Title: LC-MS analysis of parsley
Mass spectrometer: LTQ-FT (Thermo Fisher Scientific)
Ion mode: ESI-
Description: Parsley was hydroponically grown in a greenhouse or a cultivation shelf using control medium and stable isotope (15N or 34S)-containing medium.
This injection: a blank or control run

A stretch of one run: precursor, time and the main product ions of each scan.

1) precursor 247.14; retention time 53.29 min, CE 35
229.18 100

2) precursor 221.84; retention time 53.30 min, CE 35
203.81 100
178.04 5

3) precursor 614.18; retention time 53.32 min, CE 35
595.79 100
586.81 24
582.05 44
577.89 11
570.47 14
569.48 63
568.39 34
555.89 35
550.28 4
546.93 18
545.28 6
533.80 21
531.18 34
525.80 29
518.06 20
512.49 19
469.46 18

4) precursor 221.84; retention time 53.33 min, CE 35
221.84 5
205.04 8
203.91 100
177.04 6

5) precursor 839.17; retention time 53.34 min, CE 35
829.55 73
824.41 100
821.07 26
820.39 38
811.97 12
754.10 14
721.94 33
607.49 14

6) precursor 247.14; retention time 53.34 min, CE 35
229.19 100

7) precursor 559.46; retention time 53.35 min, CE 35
543.92 30
542.93 16
542.07 33
540.98 60
527.28 13
522.49 10
521.41 15
515.97 29
515.27 39
514.15 12
512.99 100
510.91 10
503.86 37
498.33 37
491.51 16
475.20 14
472.89 19
459.23 9
445.36 7
439.31 9
429.95 9
367.96 15

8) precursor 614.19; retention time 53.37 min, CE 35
614.15 64
605.54 50
596.63 7
595.94 100
591.83 12
584.37 19
573.85 23
570.93 23
569.77 13
568.13 40
560.59 19
554.34 18
552.06 39
541.29 8
529.91 9
528.10 38
510.81 38
469.32 7
460.26 27
255.05 22

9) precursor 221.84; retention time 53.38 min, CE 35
221.98 5
205.10 7
203.83 100
177.04 10
163.15 5
161.27 5

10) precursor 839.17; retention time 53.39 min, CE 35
839.51 16
820.81 92
806.71 25
802.37 70
793.40 23
770.59 26
767.22 19
734.06 65
731.01 8
649.16 100
616.40 76
512.36 14

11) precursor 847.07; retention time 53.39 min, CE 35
830.10 50
819.07 41
815.02 100
800.77 22
762.77 17
760.96 51
741.42 10
729.55 12
655.53 50

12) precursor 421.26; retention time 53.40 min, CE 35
403.50 7
393.09 5
386.06 35
385.24 10
383.97 20
377.89 9
375.17 100
359.23 16
357.52 91
353.21 8
343.19 27
339.37 12
337.08 8
331.97 18
325.09 10
318.88 10
310.79 7
296.05 9
293.18 20
271.88 5
235.18 4
166.66 7
